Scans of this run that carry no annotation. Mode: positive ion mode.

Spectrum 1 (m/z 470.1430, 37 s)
No.  mass/charge  rel. int.
1  138.0658  89
2  181.0720  999
3  182.0746  74
4  255.0400  119
5  273.0511  309
6  399.0851  74
7  417.0950  459
8  418.0961  99
9  435.1055  58
10  467.1557  60

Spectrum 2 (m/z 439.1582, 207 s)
No.  mass/charge  rel. int.
1  127.0388  54
2  307.1187  40
3  437.2384  133
4  439.1581  999

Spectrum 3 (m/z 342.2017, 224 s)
No.  mass/charge  rel. int.
1  86.0968  40
2  107.0492  38
3  117.0344  96
4  135.0430  171
5  145.0286  184
6  147.0436  151
7  163.0395  999
8  164.0442  58

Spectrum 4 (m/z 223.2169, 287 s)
No.  mass/charge  rel. int.
1  97.0744  48
2  123.0924  148
3  124.0997  145
4  138.1164  126
5  153.1378  919
6  154.1410  51
7  165.1432  49
8  167.1530  120
9  181.1688  40
10  223.2166  999

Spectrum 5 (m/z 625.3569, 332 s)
No.  mass/charge  rel. int.
1  251.2009  19
2  393.9729  25
3  455.9870  26
4  475.9934  31
5  477.9878  58
6  540.0062  117
7  541.0076  27
8  558.0181  43
9  622.0292  999
10  623.0311  255

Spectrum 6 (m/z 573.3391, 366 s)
No.  mass/charge  rel. int.
1  285.1118  183
2  286.1173  34
3  309.2050  279
4  310.2050  50
5  311.2195  124
6  327.2151  423
7  328.2161  66
8  343.1774  48
9  571.3262  752
10  573.3403  999

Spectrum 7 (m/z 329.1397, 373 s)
No.  mass/charge  rel. int.
1  107.0505  71
2  146.0729  362
3  149.0649  89
4  151.0751  126
5  162.0700  119
6  163.0734  344
7  177.0544  268
8  177.0888  139
9  178.0985  999
10  179.1014  126

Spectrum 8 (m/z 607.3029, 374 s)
No.  mass/charge  rel. int.
1  251.1960  64
2  285.1100  225
3  309.2052  999
4  310.2063  218
5  311.2093  61
6  325.1959  87
7  345.1807  92
8  571.3243  749
9  572.3226  222
10  607.2980  422

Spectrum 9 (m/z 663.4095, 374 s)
No.  mass/charge  rel. int.
1  209.0585  24
2  327.2144  999
3  328.2176  171
4  329.2181  24
5  343.1799  90
6  359.1841  444
7  360.1866  97
8  361.1903  40
9  622.0316  87
10  663.4094  430

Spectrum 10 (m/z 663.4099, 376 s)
No.  mass/charge  rel. int.
1  327.2135  999
2  328.2213  127
3  343.1791  115
4  359.1837  423
5  360.1875  102
6  361.1891  42
7  539.9990  37
8  622.0302  401
9  623.0297  48
10  663.4089  399

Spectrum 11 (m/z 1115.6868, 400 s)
No.  mass/charge  rel. int.
1  245.1171  126
2  251.2011  448
3  269.2121  680
4  270.2128  124
5  287.2215  263
6  531.3303  999
7  532.3297  362
8  793.4513  559
9  794.4590  286
10  1097.6698  167

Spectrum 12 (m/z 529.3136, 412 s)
No.  mass/charge  rel. int.
1  149.1298  23
2  173.1349  23
3  176.9905  31
4  195.0021  50
5  261.2225  57
6  283.1885  653
7  284.1890  100
8  285.1932  31
9  337.2705  54
10  529.3139  999

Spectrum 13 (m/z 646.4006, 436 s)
No.  mass/charge  rel. int.
1  283.1295  145
2  309.2038  999
3  313.1427  197
4  343.1776  169
5  359.1844  720
6  599.3609  905
7  600.3680  222
8  646.4027  958

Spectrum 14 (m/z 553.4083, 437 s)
No.  mass/charge  rel. int.
1  198.9744  23
2  267.1923  42
3  291.1882  13
4  309.2028  156
5  310.2062  12
6  463.2139  30
7  553.4073  999

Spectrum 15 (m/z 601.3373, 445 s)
No.  mass/charge  rel. int.
1  155.0093  103
2  173.0213  43
3  317.0671  37
4  335.0772  38
5  341.3046  999
6  342.3083  296
7  343.3174  37
8  507.1536  49

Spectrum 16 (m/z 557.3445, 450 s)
No.  mass/charge  rel. int.
1  285.1096  187
2  295.2220  72
3  311.2198  625
4  312.2269  139
5  313.2253  34
6  343.1849  39
7  345.2049  28
8  555.3212  29
9  557.3456  999

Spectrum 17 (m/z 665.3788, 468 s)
No.  mass/charge  rel. int.
1  229.1225  113
2  309.2042  999
3  310.2087  179
4  317.1630  76
5  343.1905  100
6  622.0296  400
7  623.0340  93
8  629.4040  444
9  630.4091  179
10  665.3807  467

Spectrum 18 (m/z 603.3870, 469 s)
No.  mass/charge  rel. int.
1  229.1212  23
2  251.1070  49
3  251.2009  35
4  283.1877  999
5  284.1893  159
6  297.1407  29
7  341.2993  27
8  343.1844  72
9  359.1741  25
10  603.3881  860

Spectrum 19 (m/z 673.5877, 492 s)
No.  mass/charge  rel. int.
1  184.0739  544
2  185.0782  47
3  348.2877  999
4  349.2911  198

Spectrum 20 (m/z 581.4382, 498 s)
No.  mass/charge  rel. int.
1  337.2356  348
2  519.2629  51
3  581.4407  999

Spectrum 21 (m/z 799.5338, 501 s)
No.  mass/charge  rel. int.
1  229.1220  49
2  251.2021  75
3  553.4097  198
4  554.4173  50
5  799.5317  999

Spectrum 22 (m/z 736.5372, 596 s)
No.  mass/charge  rel. int.
1  115.0748  16
2  736.5344  999

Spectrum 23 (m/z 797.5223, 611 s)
No.  mass/charge  rel. int.
1  184.0732  205
2  284.8121  46
3  335.2591  55
4  519.2949  287
5  797.5148  999

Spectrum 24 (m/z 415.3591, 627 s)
No.  mass/charge  rel. int.
1  150.0656  150
2  151.0755  999
3  152.0798  152
4  165.0898  46
5  177.0919  140
6  191.1054  149
7  192.1110  54
8  205.1235  89
9  217.1188  55
10  413.3335  88

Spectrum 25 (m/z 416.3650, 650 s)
No.  mass/charge  rel. int.
1  123.0805  30
2  150.0675  185
3  151.0755  999
4  152.0808  143
5  163.0742  26
6  164.0819  47
7  177.0887  85
8  191.1072  169
9  205.1203  46
10  416.3654  253

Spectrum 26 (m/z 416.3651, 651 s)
No.  mass/charge  rel. int.
1  122.0722  21
2  123.0793  29
3  150.0670  181
4  151.0752  999
5  152.0800  167
6  164.0827  22
7  177.0908  48
8  191.1063  175
9  192.1105  28
10  416.3656  255

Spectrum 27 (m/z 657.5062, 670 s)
No.  mass/charge  rel. int.
1  657.3471  27
2  657.5076  999

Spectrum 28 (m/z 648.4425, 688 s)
No.  mass/charge  rel. int.
1  313.2773  43
2  648.4406  999

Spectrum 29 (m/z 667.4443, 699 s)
No.  mass/charge  rel. int.
1  651.7701  66
2  667.4454  999

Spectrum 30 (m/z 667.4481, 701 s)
No.  mass/charge  rel. int.
1  117.0949  41
2  417.2424  40
3  651.4141  47
4  651.7609  56
5  667.4479  999

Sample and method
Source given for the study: food metagenome
Instrument: maXis
Run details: food category: food_source_complex; extract: ethanol-water (19:1); setting: solid material, frozen; material: Cacao_nibs; method: C18 reverse phase UHPLC, ESI positive, Bruker maXis impact HD
Study: GFOP - Food - Beverage - Data set 1
